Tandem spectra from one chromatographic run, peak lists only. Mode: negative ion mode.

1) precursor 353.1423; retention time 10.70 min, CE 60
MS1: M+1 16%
mz,intensity
71.9333,3
99.9243,100
100.9248,3
104.8762,3
115.9191,16
116.9271,84
117.9272,3

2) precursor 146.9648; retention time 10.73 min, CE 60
mz,intensity
61.9869,100

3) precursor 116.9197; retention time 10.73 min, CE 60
mz,intensity
99.9243,100
100.9244,14
101.9227,2

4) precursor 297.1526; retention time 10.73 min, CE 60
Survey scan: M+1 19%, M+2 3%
mz,intensity
79.9557,5
115.9195,2
119.0489,32
183.0112,100
184.0161,3
245.8276,2
289.8219,2

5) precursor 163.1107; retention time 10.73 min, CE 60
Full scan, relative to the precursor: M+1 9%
mz,intensity
56.9343,17
61.9868,100
89.9242,30
97.8744,21
100.9247,28
116.9194,31
148.0321,25

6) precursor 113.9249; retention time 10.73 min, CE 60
mz,intensity
97.9298,100
113.9249,14

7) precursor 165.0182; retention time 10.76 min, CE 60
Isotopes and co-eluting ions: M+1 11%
mz,intensity
82.1020,96
148.2572,100

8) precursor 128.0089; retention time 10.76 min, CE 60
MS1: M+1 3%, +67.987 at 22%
mz,intensity
82.3593,83
85.3351,85
99.9246,100

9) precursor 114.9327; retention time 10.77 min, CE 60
mz,intensity
97.9299,6
99.9244,100

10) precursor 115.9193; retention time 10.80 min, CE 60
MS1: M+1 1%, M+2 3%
mz,intensity
99.9244,100
100.9245,6
115.9193,16

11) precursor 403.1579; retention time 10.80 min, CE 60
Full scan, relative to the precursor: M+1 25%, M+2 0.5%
mz,intensity
99.9243,100
100.9244,6
115.9194,14
116.9271,41

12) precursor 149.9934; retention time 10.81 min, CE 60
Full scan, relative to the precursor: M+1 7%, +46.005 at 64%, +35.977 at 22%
mz,intensity
66.0512,18
118.8985,100

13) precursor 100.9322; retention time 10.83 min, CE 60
mz,intensity
99.9243,100
100.9245,9
100.9322,9
100.9595,2

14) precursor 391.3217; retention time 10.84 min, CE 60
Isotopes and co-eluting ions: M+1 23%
mz,intensity
55.1435,83
69.6486,77
69.7098,86
73.3355,81
88.5473,81
134.2913,83
171.6357,95
189.2246,87
304.9009,100

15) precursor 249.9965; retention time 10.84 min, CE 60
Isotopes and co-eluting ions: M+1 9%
mz,intensity
56.2505,53
61.9869,100
68.6421,60
70.8199,68
77.3002,59
92.3414,93
98.7024,62
132.1759,79
171.3166,72
172.3655,73
236.4594,80

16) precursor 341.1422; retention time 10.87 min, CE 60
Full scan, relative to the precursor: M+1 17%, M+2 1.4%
mz,intensity
99.9243,70
100.9248,5
100.9318,2
115.9191,16
116.9271,100
117.9271,8
163.1117,22
164.1152,29

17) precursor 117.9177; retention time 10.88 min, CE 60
mz,intensity
99.9243,100
100.9244,48
101.9228,19
101.9287,3
117.9176,4

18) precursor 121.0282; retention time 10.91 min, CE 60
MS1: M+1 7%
mz,intensity
61.9869,100
66.8886,7
68.2998,8
69.6498,7
85.0964,8
92.3438,36

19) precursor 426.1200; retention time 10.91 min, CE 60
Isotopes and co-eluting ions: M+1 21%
mz,intensity
61.9865,6
99.9243,75
115.9193,25
116.9272,100
141.1505,6
157.0281,6

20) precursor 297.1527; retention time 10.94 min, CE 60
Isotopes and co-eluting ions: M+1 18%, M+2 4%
mz,intensity
70.9155,3
79.9557,22
119.0486,36
135.0165,4
183.0113,100
184.0140,7

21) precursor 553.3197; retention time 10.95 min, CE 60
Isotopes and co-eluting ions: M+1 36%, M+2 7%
mz,intensity
61.9867,12
72.9725,10
99.9243,100
100.9323,11
109.9127,11
115.9190,70
116.9271,70
161.8579,11
161.9017,10

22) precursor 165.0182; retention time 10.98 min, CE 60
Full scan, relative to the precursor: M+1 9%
mz,intensity
51.9795,66
56.9275,66
58.0623,72
61.9869,85
86.0147,100
121.0283,83
138.1742,86

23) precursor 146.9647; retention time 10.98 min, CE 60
mz,intensity
61.9869,100

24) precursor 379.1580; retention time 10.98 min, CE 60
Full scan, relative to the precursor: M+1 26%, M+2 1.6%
mz,intensity
99.9244,100
100.9244,6
100.9322,5
115.9194,17
116.9272,94
117.9273,5

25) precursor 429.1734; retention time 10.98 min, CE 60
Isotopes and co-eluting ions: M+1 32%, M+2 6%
mz,intensity
56.3831,2
92.3410,10
92.3462,3
99.9243,100
115.9193,17
116.9272,61
173.6688,3
191.4261,3

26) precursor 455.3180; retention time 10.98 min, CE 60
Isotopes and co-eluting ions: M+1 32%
mz,intensity
61.9869,66
89.9272,47
99.9241,65
127.8532,59
163.0759,100
223.7521,53
253.9813,62
281.7412,50
285.2353,52

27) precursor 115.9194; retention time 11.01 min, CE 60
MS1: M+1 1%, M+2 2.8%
mz,intensity
99.9243,100
100.9243,6
115.9193,10

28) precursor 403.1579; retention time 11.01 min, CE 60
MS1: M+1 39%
mz,intensity
52.0120,8
53.9576,7
79.8728,8
99.9243,100
115.9193,8
116.9274,60
245.8791,9

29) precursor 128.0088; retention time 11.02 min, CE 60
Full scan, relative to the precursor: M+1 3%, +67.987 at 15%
mz,intensity
91.3857,28
92.3401,100
92.3461,60
97.3292,35

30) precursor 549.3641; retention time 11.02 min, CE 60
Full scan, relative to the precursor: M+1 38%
mz,intensity
70.0701,20
92.3412,100
152.8933,22
521.3082,26

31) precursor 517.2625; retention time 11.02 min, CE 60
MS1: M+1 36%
mz,intensity
61.9870,11
65.9734,10
99.9244,100
115.9189,17
116.9270,39
119.9936,12
240.0662,11
339.8533,11

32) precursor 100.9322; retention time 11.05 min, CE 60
mz,intensity
99.9244,100
100.9245,9
100.9322,8
100.9596,1

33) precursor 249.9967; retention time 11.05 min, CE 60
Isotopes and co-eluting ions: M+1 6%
mz,intensity
60.4757,36
61.9868,86
67.6346,40
87.9003,45
92.3409,100
96.9799,43
98.6936,50
131.1933,42

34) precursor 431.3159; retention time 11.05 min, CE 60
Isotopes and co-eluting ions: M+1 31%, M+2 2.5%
mz,intensity
60.0236,16
64.9315,17
99.9249,19
107.0488,100
135.0438,82
177.9019,32
325.0314,18

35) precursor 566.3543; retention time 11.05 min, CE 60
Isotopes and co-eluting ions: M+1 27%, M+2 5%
mz,intensity
52.0271,4
61.9869,100
73.9530,4
144.1136,6
177.0085,5
463.8867,6

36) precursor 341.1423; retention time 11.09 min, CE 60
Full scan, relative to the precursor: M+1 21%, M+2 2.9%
mz,intensity
99.9243,78
100.9249,3
100.9320,6
115.9192,15
116.9272,100
117.9273,7

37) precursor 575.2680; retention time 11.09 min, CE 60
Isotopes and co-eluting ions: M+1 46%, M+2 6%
mz,intensity
50.9846,6
58.0296,7
61.9867,9
69.0876,9
99.9245,100
116.9272,19
312.8273,8

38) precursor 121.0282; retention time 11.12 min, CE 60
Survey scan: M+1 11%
mz,intensity
61.9869,100
69.4785,7
73.5960,7
87.0723,7
92.3400,21
92.3451,9
107.7345,8

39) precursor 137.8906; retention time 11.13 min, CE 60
mz,intensity
93.0331,49
99.9244,100
100.9244,43
101.9227,13
137.8904,12

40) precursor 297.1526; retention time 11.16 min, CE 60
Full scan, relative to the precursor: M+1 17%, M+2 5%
mz,intensity
61.9870,2
79.9558,17
82.9209,3
119.0489,33
172.0289,3
183.0112,100

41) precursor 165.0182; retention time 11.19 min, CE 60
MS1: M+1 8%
mz,intensity
66.0082,84
77.1068,96
89.9247,95
102.9264,100

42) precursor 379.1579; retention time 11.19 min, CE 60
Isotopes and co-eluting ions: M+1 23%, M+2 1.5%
mz,intensity
88.9007,3
99.9243,100
100.9317,6
113.0147,3
115.9191,20
116.9271,74
326.7017,4

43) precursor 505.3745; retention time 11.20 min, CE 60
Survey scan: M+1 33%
mz,intensity
55.9043,73
62.0894,70
117.0246,100
204.8031,78
249.8077,84
327.0582,84

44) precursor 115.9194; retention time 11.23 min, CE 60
mz,intensity
99.9244,100
100.9246,7
115.9193,10

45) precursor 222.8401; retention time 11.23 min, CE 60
mz,intensity
50.0273,5
60.0645,5
61.9865,7
63.9098,5
99.9243,100
100.9249,6
199.8505,7

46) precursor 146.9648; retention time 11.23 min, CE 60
mz,intensity
61.9869,100

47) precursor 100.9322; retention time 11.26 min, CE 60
mz,intensity
99.9243,100
100.9245,9
100.9322,9
100.9595,2

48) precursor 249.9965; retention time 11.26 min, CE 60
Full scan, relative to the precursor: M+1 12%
mz,intensity
61.0184,49
61.9868,100
83.0748,49
165.8166,53

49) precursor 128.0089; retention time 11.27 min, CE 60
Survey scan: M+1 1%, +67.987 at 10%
mz,intensity
57.3476,54
63.8005,59
71.4010,65
90.5368,56
99.9242,100
106.4648,65

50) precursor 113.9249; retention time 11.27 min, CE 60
mz,intensity
97.9299,100
113.9248,21

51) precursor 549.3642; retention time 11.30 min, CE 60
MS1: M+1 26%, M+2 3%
mz,intensity
50.9981,57
61.9868,100
75.1073,74
90.0300,71
95.9117,69
143.1741,85
193.9036,72
208.8358,66
333.9886,71
543.5552,81

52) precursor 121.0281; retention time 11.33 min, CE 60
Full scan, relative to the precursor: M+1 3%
mz,intensity
50.9346,9
51.1052,9
52.2203,9
61.9868,100
82.8184,10
92.3416,41
100.7857,11
106.1822,9

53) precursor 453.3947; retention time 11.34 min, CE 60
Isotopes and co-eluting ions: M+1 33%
mz,intensity
53.1603,42
56.0359,45
58.2849,47
61.9868,100
77.5771,48
87.0436,77
92.3402,57
156.4035,65

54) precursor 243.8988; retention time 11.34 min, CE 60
mz,intensity
61.9869,100
99.9249,3
108.8478,2
119.9219,3
157.0670,2
165.9926,2
206.0042,2

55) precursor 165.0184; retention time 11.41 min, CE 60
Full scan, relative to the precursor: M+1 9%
mz,intensity
52.8634,72
65.8235,74
66.0082,100
76.3687,79
86.8319,76
89.9245,89
92.3436,83
108.1208,78

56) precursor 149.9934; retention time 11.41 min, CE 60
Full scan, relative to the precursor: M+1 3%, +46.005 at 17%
mz,intensity
54.8821,27
59.1929,30
63.9912,28
75.6082,28
77.4628,29
84.2554,30
87.6330,33
92.3394,48
92.3444,100
93.3737,32
102.3035,33
118.8983,73
130.4312,31

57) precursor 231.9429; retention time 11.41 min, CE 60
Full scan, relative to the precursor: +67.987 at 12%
mz,intensity
61.9869,100
99.9243,3
115.9189,2
116.9201,3
154.1980,2
169.7995,2
198.0795,3

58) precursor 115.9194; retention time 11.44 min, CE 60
mz,intensity
99.9243,100
100.9245,8
115.9194,11

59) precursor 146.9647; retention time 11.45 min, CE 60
mz,intensity
61.9869,100

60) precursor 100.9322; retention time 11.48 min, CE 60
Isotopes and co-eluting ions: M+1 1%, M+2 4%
mz,intensity
99.9243,100
100.9245,8
100.9322,9
100.9596,3

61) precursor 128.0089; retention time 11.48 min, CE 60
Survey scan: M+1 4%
mz,intensity
55.9095,93
64.9834,100
86.9079,90

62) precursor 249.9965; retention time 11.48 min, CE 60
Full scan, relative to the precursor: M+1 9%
mz,intensity
61.9868,100
69.2437,18
69.9579,17
92.3437,20
138.4918,22
186.9449,22

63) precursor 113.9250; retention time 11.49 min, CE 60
mz,intensity
97.9299,100
113.9249,21

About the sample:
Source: Rattus norvegicus
Acquired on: Thermo Q Exactive Orbitrap
Preparation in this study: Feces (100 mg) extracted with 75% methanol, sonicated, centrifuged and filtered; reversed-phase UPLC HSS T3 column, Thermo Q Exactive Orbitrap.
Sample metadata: material: feces; dose: 100 mg/kg body weight; health: CCl4-induced liver fibrosis; time: 2 weeks; treatment: 40% CCl4 + corn oil(Two times each week)
Study: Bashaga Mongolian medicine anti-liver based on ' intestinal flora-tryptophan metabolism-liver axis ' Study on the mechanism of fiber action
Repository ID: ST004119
